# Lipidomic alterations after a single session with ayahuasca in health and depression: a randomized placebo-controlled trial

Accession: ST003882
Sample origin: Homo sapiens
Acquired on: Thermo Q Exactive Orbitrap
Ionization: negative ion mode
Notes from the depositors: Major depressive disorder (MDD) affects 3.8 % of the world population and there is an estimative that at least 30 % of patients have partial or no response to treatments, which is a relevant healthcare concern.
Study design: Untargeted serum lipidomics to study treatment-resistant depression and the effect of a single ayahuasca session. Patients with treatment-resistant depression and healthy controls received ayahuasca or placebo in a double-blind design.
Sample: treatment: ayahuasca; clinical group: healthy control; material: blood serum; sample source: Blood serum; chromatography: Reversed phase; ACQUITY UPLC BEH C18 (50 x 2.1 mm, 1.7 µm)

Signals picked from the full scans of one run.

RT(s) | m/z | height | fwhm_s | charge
804 | 193.962 | 3.8e5 | 29 | -
804 | 542.991 | 3.7e5 | 11 | -
804 | 510.918 | 2.7e5 | 12 | -
804 | 433.019 | 2.6e5 | 6 | -
804 | 260.946 | 2.6e5 | 11 | -
804 | 192.995 | 2.2e5 | 4 | -
804 | 452.940 | 1.9e5 | 9 | -
804 | 222.977 | 1.7e5 | 5 | -
804 | 740.921 | 1.4e5 | 7 | -
805 | 541.973 | 4.1e5 | 14 | -
805 | 366.034 | 3.7e5 | 12 | -
805 | 688.989 | 3.6e5 | 9 | -
805 | 610.995 | 3.6e5 | 15 | -
805 | 383.014 | 3.2e5 | 22 | -
805 | 270.975 | 2.8e5 | 9 | -
805 | 514.305 | 2.3e5 | 8 | -
805 | 449.098 | 2.3e5 | 9 | -
805 | 401.218 | 2.2e5 | 19 | -
805 | 443.994 | 1.9e5 | 6 | -
805 | 180.940 | 1.4e5 | 4 | -
806 | 427.002 | 4.1e5 | 9 | -
806 | 580.970 | 3.5e5 | 14 | -
806 | 219.999 | 3.1e5 | 23 | -
806 | 188.972 | 3.1e5 | 12 | -
806 | 750.910 | 3.0e5 | 8 | -
806 | 832.913 | 2.9e5 | 10 | -
806 | 525.020 | 2.7e5 | 10 | -
806 | 489.270 | 2.0e5 | 4 | -
806 | 330.947 | 1.8e5 | 8 | -
806 | 144.111 | 1.8e5 | 4 | -
806 | 285.033 | 1.8e5 | 9 | -
806 | 509.005 | 4.1e5 | 9 | -
806 | 552.970 | 3.8e5 | 8 | -
806 | 336.967 | 3.7e5 | 14 | -
806 | 434.948 | 3.6e5 | 19 | -
806 | 416.974 | 3.3e5 | 15 | -
806 | 256.946 | 3.0e5 | 8 | -
806 | 674.922 | 2.8e5 | 15 | -
806 | 814.944 | 2.7e5 | 12 | -
806 | 540.956 | 2.1e5 | 6 | -
807 | 206.980 | 3.7e5 | 10 | -
807 | 461.005 | 1.9e5 | 5 | -
807 | 173.004 | 1.9e5 | 5 | -
808 | 157.036 | 3.6e5 | 15 | -
808 | 361.990 | 3.6e5 | 12 | -
808 | 510.329 | 2.7e5 | 5 | -
808 | 763.013 | 2.5e5 | 10 | -
808 | 617.959 | 2.4e5 | 12 | -
808 | 467.206 | 2.2e5 | 5 | -
808 | 584.991 | 2.0e5 | 7 | -
809 | 830.921 | 3.4e5 | 11 | -
809 | 738.960 | 3.4e5 | 10 | -
809 | 618.978 | 3.4e5 | 15 | -
809 | 748.921 | 3.1e5 | 13 | -
809 | 590.939 | 3.0e5 | 10 | -
809 | 860.993 | 2.5e5 | 12 | -
809 | 189.007 | 2.5e5 | 15 | -
809 | 139.007 | 2.1e5 | 18 | -
809 | 382.982 | 2.1e5 | 11 | -
809 | 361.187 | 1.7e5 | 5 | -
809 | 156.001 | 1.6e5 | 9 | -
809 | 502.989 | 3.7e5 | 7 | -
809 | 141.024 | 3.5e5 | 4 | -
809 | 363.008 | 3.1e5 | 15 | -
809 | 234.976 | 3.0e5 | 22 | -
809 | 636.975 | 2.7e5 | 10 | -
809 | 475.255 | 2.2e5 | 7 | -
809 | 508.937 | 2.0e5 | 10 | -
810 | 518.966 | 4.1e5 | 8 | -
810 | 429.213 | 1.9e5 | 14 | -
810 | 352.918 | 1.9e5 | 13 | -
811 | 194.928 | 3.3e5 | 8 | -
811 | 185.028 | 1.9e5 | 9 | -
811 | 540.923 | 1.7e5 | 7 | -
811 | 373.223 | 1.6e5 | 4 | -
811 | 242.221 | 1.3e5 | 6 | -
811 | 357.192 | 3.3e5 | 13 | -
811 | 376.987 | 3.2e5 | 17 | -
811 | 675.996 | 2.5e5 | 12 | -
811 | 188.005 | 2.1e5 | 9 | -
811 | 257.052 | 2.1e5 | 6 | -
811 | 226.145 | 2.0e5 | 14 | -
811 | 171.066 | 1.8e5 | 7 | -
811 | 345.192 | 1.6e5 | 9 | -
812 | 204.026 | 3.9e5 | 13 | -
812 | 687.572 | 3.3e5 | 12 | -
812 | 371.208 | 2.1e5 | 9 | -
812 | 459.224 | 1.8e5 | 9 | -
812 | 503.286 | 1.7e5 | 6 | -
812 | 361.223 | 1.4e5 | 15 | -
812 | 187.134 | 1.2e5 | 7 | -
813 | 691.974 | 3.3e5 | 8 | -
813 | 220.011 | 2.1e5 | 12 | -
814 | 231.087 | 2.7e5 | 10 | -
814 | 317.124 | 1.1e5 | 4 | -
814 | 449.098 | 2.3e5 | 12 | -
814 | 215.165 | 1.2e5 | 7 | -
814 | 779.992 | 1.2e5 | 4 | -
815 | 313.129 | 1.6e5 | 5 | -
815 | 285.135 | 1.0e5 | 13 | -
